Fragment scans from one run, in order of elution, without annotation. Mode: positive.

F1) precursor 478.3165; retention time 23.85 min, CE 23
313.057 [90]
349.695 [100]
387.109 [88]
439.431 [87]

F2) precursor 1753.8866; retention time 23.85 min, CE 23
153.947 [73]
161.047 [71]
202.089 [100]
342.123 [57]
348.270 [58]
559.424 [65]
1327.962 [63]
1525.588 [63]

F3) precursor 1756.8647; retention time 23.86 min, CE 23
202.089 [100]
264.321 [81]
264.619 [71]
293.955 [62]
299.519 [78]
350.011 [65]
395.182 [66]
435.657 [68]
570.800 [81]
592.120 [68]
635.530 [76]
1392.897 [72]
1487.629 [72]
1523.902 [62]

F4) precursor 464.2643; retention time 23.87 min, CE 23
53.060 [92]
226.861 [87]
352.014 [100]
395.959 [98]

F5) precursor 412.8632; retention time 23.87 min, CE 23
64.062 [45]
73.013 [50]
110.123 [57]
202.066 [100]
204.247 [44]
295.921 [46]

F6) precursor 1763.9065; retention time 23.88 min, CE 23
248.466 [76]
272.900 [87]
279.589 [71]
490.050 [87]
538.970 [83]
578.103 [78]
669.634 [79]
1217.230 [86]
1685.092 [83]
1685.397 [100]

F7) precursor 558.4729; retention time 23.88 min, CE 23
79.036 [84]
79.876 [74]
99.071 [85]
240.081 [100]
326.163 [81]
411.745 [91]

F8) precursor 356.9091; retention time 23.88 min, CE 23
70.887 [75]
237.277 [78]
287.007 [84]
316.078 [82]
318.257 [100]

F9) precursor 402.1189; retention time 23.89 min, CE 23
134.945 [62]
261.769 [66]
333.985 [100]
393.697 [58]

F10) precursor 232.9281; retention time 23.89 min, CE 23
73.977 [37]
92.059 [40]
136.110 [35]
202.066 [100]
232.928 [75]

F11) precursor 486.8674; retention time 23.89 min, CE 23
52.371 [52]
55.723 [45]
62.319 [49]
63.348 [58]
120.952 [53]
191.285 [54]
202.066 [100]
207.316 [50]
279.679 [50]
438.437 [53]

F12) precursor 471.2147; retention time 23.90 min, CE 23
56.081 [24]
57.083 [25]
95.044 [29]
306.289 [26]
471.215 [100]

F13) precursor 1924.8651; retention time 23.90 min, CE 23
277.685 [73]
287.272 [65]
391.232 [72]
427.249 [76]
509.137 [80]
587.785 [73]
614.419 [73]
955.963 [100]
1607.432 [86]

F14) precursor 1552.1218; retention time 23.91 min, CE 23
151.554 [57]
152.380 [56]
164.955 [50]
202.066 [100]
331.286 [54]
541.632 [68]
1053.272 [56]
1448.862 [61]

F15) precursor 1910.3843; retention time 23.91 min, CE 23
155.696 [78]
155.952 [70]
200.059 [72]
237.947 [69]
240.787 [75]
267.971 [97]
322.220 [82]
408.564 [84]
454.711 [76]
551.598 [100]
1570.303 [89]

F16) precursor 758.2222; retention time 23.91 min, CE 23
80.948 [8]
149.045 [8]
167.056 [8]
221.085 [16]
225.044 [10]
239.095 [15]
281.051 [31]
299.062 [100]
341.019 [11]
355.070 [39]
359.029 [35]
415.037 [41]
429.089 [54]
503.108 [49]

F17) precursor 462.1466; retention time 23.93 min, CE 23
65.905 [74]
88.978 [100]
257.012 [68]
294.236 [73]
407.234 [79]

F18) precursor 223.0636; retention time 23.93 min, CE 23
51.015 [16]
93.925 [15]
96.864 [16]
159.978 [19]
202.066 [32]
223.064 [100]

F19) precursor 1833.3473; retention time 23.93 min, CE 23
152.955 [49]
195.909 [52]
202.089 [100]
208.632 [55]
393.533 [47]
576.380 [51]
583.263 [53]
607.645 [51]
722.156 [52]
890.067 [54]

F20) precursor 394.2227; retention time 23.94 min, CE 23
106.032 [75]
123.024 [72]
140.884 [77]
210.141 [100]

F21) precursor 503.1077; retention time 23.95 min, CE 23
149.045 [41]
149.153 [29]
186.786 [25]
202.066 [52]
258.280 [33]
279.803 [28]
281.051 [35]
299.062 [95]
393.231 [35]
415.037 [100]
461.053 [26]

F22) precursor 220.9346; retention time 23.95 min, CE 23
65.026 [18]
90.977 [100]
202.066 [34]

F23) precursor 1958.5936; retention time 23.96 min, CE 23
191.090 [73]
269.311 [86]
346.954 [91]
377.328 [75]
388.754 [77]
477.590 [80]
571.746 [72]
708.295 [71]
848.727 [89]
1076.915 [82]
1320.298 [81]
1445.191 [100]
1780.876 [86]
1820.837 [92]

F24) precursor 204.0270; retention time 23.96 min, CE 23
87.982 [17]
179.855 [18]
198.771 [16]
204.027 [100]

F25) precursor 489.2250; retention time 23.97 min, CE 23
56.232 [8]
57.474 [8]
68.280 [7]
80.431 [10]
104.009 [7]
123.709 [7]
158.269 [8]
175.679 [8]
232.106 [8]
248.624 [9]
309.401 [8]
489.225 [100]

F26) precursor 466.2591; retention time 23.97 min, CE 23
51.031 [90]
68.044 [100]
133.859 [89]
226.123 [90]
434.126 [85]

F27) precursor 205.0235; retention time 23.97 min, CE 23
93.046 [15]
137.030 [13]
203.085 [61]
205.023 [100]

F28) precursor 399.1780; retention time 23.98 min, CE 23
91.877 [3]
166.184 [3]
329.157 [3]
361.430 [3]
397.462 [3]
399.178 [100]

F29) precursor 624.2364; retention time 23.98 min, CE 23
88.978 [78]
179.026 [86]
213.127 [79]
239.095 [100]
276.169 [73]
333.795 [87]

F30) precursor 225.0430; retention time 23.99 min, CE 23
70.053 [25]
77.938 [26]
125.005 [31]
158.201 [31]
225.043 [100]

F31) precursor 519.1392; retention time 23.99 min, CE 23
83.972 [65]
170.058 [63]
189.901 [66]
299.063 [100]
458.960 [60]
460.249 [65]

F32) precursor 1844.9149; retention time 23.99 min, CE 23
261.414 [89]
275.130 [89]
287.482 [100]
555.632 [86]
1598.459 [97]

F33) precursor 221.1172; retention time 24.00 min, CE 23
81.977 [6]
89.101 [6]
90.087 [6]
90.977 [42]
122.043 [7]
185.045 [6]
221.117 [100]

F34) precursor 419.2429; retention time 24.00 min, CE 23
53.383 [17]
57.540 [17]
61.255 [16]
82.728 [17]
146.207 [20]
202.066 [29]
203.085 [100]
220.289 [16]
265.646 [19]
350.892 [29]

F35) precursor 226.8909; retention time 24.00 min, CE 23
52.061 [90]
53.085 [70]
55.759 [78]
58.778 [88]
71.111 [72]
81.963 [72]
94.174 [100]
101.711 [87]
124.780 [76]
137.322 [78]
171.375 [84]
226.891 [93]

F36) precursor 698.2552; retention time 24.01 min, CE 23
111.038 [37]
221.083 [59]
227.179 [38]
239.095 [76]
275.336 [36]
295.104 [85]
369.122 [100]
420.650 [37]
605.886 [34]
683.620 [41]

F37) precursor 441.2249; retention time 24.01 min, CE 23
72.912 [4]
206.136 [5]
214.171 [5]
281.933 [4]
441.225 [100]

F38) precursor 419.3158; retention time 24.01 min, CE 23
51.028 [80]
89.071 [100]
124.866 [89]
140.821 [98]
385.434 [94]

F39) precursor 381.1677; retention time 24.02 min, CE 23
82.025 [6]
100.067 [6]
132.915 [6]
203.068 [6]
365.241 [6]
381.167 [100]

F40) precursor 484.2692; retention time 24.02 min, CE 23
54.963 [83]
60.887 [89]
71.988 [98]
202.887 [83]
290.051 [83]
298.717 [93]
317.142 [91]
327.953 [100]
356.665 [81]
356.964 [87]

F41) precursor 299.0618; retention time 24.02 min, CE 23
149.988 [75]
269.864 [100]
289.939 [82]
299.060 [86]

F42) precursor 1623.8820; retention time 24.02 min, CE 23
152.018 [83]
157.570 [100]
226.466 [78]
483.160 [88]

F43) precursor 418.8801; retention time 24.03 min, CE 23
76.045 [56]
123.144 [59]
202.089 [100]
322.873 [54]
328.728 [60]
350.891 [72]

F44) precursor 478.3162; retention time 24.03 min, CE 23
130.987 [47]
202.066 [100]
259.186 [51]
417.357 [53]

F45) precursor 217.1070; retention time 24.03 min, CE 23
61.975 [31]
64.057 [28]
72.905 [26]
75.911 [27]
211.269 [30]
217.107 [100]

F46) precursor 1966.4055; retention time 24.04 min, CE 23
178.742 [68]
181.676 [58]
202.089 [100]
235.351 [67]
263.157 [60]
271.960 [63]
423.079 [68]
1079.671 [76]
1108.398 [67]
1417.812 [68]
1525.053 [70]

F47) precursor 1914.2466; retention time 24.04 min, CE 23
188.100 [77]
278.724 [77]
434.921 [74]
534.766 [88]
542.268 [92]
593.331 [89]
594.639 [100]
633.797 [87]
695.624 [77]
825.455 [79]
848.152 [81]
857.480 [76]

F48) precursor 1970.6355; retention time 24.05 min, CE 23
161.391 [66]
188.151 [64]
202.089 [100]
296.304 [63]
414.410 [62]
439.498 [59]
503.842 [66]
508.357 [70]
593.090 [71]
647.894 [59]
861.935 [66]
915.600 [66]
1150.737 [60]
1197.425 [70]

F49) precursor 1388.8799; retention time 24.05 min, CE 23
175.021 [72]
179.157 [75]
345.653 [72]
546.350 [84]
663.279 [85]
730.201 [88]
900.111 [100]
1123.863 [90]
1376.203 [91]

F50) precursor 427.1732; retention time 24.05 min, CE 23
91.010 [16]
202.066 [27]
202.089 [28]
362.988 [16]
427.173 [100]

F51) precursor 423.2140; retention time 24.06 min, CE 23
51.122 [8]
51.178 [10]
54.198 [9]
54.251 [9]
64.147 [10]
66.792 [11]
83.345 [11]
147.528 [10]
166.894 [10]
173.684 [11]
192.489 [10]
217.416 [10]
352.838 [11]
423.214 [100]

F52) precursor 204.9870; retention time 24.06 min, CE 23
88.978 [12]
134.863 [10]
203.071 [10]
204.987 [100]

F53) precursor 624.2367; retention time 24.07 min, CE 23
80.009 [85]
154.168 [89]
207.019 [95]
287.278 [90]
373.048 [93]
393.477 [94]
503.658 [100]

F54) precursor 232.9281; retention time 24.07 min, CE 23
119.841 [92]
207.773 [100]
222.851 [87]

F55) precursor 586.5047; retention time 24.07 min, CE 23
67.954 [86]
91.077 [81]
101.050 [71]
104.019 [80]
107.975 [76]
108.075 [82]
113.948 [84]
114.108 [100]
125.969 [86]
147.941 [76]
275.799 [94]
451.279 [81]

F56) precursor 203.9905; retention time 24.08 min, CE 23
46.491 [14]
103.787 [22]
132.354 [17]
153.474 [17]
185.320 [18]
203.990 [100]

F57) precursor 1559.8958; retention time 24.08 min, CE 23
174.266 [60]
190.371 [60]
202.089 [100]
252.048 [55]
317.729 [74]
324.681 [65]
932.638 [57]

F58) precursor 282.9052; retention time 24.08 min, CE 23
58.865 [95]
78.809 [79]
81.771 [77]
82.580 [72]
88.978 [88]
98.551 [80]
109.485 [93]
129.294 [100]
158.952 [87]

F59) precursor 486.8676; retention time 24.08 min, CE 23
95.000 [91]
182.924 [100]
267.228 [91]
338.043 [98]
452.659 [98]

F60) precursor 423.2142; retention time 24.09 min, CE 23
76.987 [84]
145.167 [90]
164.870 [91]
174.140 [89]
175.891 [82]
218.172 [98]
238.921 [100]
370.010 [95]
395.457 [90]
400.698 [92]

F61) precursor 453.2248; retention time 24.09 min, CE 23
53.925 [30]
202.089 [67]
342.343 [38]
449.005 [37]
453.226 [100]

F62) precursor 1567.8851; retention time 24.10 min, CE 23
151.297 [48]
202.089 [100]
227.544 [52]
228.717 [55]
234.316 [50]
351.469 [53]
1122.212 [51]
1271.278 [54]
1492.775 [53]

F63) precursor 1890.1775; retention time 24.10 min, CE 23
173.917 [58]
202.089 [100]
285.427 [55]
339.764 [55]
339.866 [60]
343.545 [57]
374.263 [56]
384.428 [62]
625.776 [55]
708.865 [55]
850.290 [56]
1041.143 [57]
1278.472 [70]
1313.361 [60]

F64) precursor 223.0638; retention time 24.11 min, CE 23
144.019 [11]
202.089 [23]
223.063 [100]

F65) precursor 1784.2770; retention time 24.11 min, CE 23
155.462 [81]
175.664 [85]
177.892 [81]
186.421 [77]
296.272 [82]
404.332 [91]
513.732 [100]
558.312 [90]
591.793 [79]
1012.167 [96]
1080.393 [90]
1567.866 [88]

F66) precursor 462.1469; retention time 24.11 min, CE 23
56.063 [45]
59.961 [56]
111.107 [54]
170.959 [63]
202.089 [100]
271.887 [55]
395.008 [49]

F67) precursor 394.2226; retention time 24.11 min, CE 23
60.469 [86]
61.126 [96]
73.848 [99]
79.070 [100]
80.677 [87]
82.982 [98]
117.198 [85]
120.735 [85]
130.280 [87]
135.411 [86]
136.534 [93]

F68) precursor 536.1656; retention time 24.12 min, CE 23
78.870 [27]
147.887 [28]
235.162 [23]
268.165 [31]
281.051 [30]
299.062 [100]
387.965 [30]
415.037 [44]
437.304 [28]
469.439 [29]
503.106 [85]

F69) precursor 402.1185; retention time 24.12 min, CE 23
53.558 [83]
61.255 [79]
66.458 [86]
70.429 [93]
71.642 [87]
78.183 [100]
78.347 [82]
104.246 [77]
109.902 [71]
130.734 [81]
138.783 [85]
169.298 [96]
224.603 [78]

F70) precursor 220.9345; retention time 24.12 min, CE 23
51.953 [17]
90.977 [100]
211.818 [17]

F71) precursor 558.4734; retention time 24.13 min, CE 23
59.936 [50]
79.916 [52]
202.089 [100]
351.199 [53]
543.345 [49]

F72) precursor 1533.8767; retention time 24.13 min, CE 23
156.524 [82]
161.109 [100]
167.090 [76]
192.354 [91]
194.781 [91]
603.592 [92]
818.405 [94]
1370.628 [100]
1396.488 [94]

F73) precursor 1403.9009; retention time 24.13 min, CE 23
195.871 [48]
202.089 [100]
231.096 [45]
699.572 [50]
1057.881 [55]

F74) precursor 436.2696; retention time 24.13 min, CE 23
64.097 [50]
96.076 [61]
102.895 [54]
124.998 [63]
126.838 [60]
202.066 [100]
390.922 [52]

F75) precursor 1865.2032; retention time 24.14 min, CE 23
159.690 [64]
167.822 [55]
171.921 [67]
202.089 [100]
267.988 [59]
314.407 [60]
332.643 [62]
388.067 [60]
513.929 [54]
759.694 [61]
824.868 [58]
867.237 [62]
891.576 [64]
1365.845 [69]

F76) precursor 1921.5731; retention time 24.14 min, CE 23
248.304 [84]
310.651 [92]
1153.613 [92]
1414.950 [100]
1862.445 [88]

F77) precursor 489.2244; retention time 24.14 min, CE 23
53.030 [8]
108.121 [8]
230.900 [7]
406.208 [8]
489.225 [100]

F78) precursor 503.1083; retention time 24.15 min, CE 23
55.046 [25]
56.941 [28]
185.163 [25]
202.066 [54]
242.953 [25]
281.051 [29]
281.284 [24]
299.062 [100]
415.036 [81]

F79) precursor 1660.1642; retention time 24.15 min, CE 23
180.184 [89]
197.792 [84]
200.637 [100]
319.364 [73]
646.697 [93]
659.887 [80]
781.675 [85]
1066.703 [93]

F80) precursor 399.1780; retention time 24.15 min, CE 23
101.955 [2]
102.973 [3]
136.840 [2]
197.192 [2]
202.089 [5]
296.866 [3]
363.057 [3]
399.178 [100]

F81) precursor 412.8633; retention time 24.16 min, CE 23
95.103 [58]
124.880 [61]
202.066 [100]
206.914 [68]
210.111 [63]
274.912 [61]
357.978 [59]
359.201 [64]

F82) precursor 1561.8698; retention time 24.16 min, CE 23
161.423 [76]
198.386 [89]
492.081 [72]
511.711 [83]
937.230 [100]
993.249 [81]

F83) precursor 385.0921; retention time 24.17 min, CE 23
50.059 [9]
74.051 [10]
172.149 [9]
385.092 [100]

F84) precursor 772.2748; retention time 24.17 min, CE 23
107.967 [87]
120.019 [74]
136.007 [84]
153.018 [75]
203.205 [97]
208.023 [100]
295.104 [71]
421.012 [83]
423.026 [84]
609.202 [78]

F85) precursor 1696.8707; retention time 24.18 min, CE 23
185.821 [83]
185.954 [77]
192.029 [100]
192.962 [73]
209.391 [80]
264.160 [80]
1604.424 [92]

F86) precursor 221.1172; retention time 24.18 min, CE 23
67.962 [5]
90.976 [32]
208.196 [5]
221.117 [100]

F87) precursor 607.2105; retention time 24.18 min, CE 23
82.110 [85]
83.071 [100]
90.972 [84]
111.034 [78]
175.988 [93]
280.842 [83]
435.296 [80]
520.773 [92]

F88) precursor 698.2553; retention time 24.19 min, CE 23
93.039 [43]
102.123 [37]
132.062 [36]
141.969 [38]
211.846 [33]
221.085 [66]
225.044 [38]
239.095 [75]
295.103 [100]
369.123 [95]
375.828 [45]

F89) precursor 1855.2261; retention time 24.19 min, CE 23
184.245 [95]
185.376 [98]
187.608 [89]
220.414 [98]
326.985 [98]
404.285 [89]
685.070 [93]
754.617 [100]

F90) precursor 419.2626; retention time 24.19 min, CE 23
53.539 [77]
103.367 [89]
107.479 [76]
110.785 [79]
160.396 [100]
200.422 [91]
237.212 [94]
256.813 [99]

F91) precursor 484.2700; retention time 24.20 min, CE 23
55.903 [54]
56.975 [61]
197.117 [53]
250.159 [61]
265.032 [59]
452.763 [54]
484.274 [100]

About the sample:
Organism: Homo sapiens
Mass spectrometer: Thermo Orbitrap Exploris 240
Treatment: mock infection
Material: cultured fibroblast cells
Strain: HFF-hTERT fibroblasts
Time: 48 hours post infection
Sample: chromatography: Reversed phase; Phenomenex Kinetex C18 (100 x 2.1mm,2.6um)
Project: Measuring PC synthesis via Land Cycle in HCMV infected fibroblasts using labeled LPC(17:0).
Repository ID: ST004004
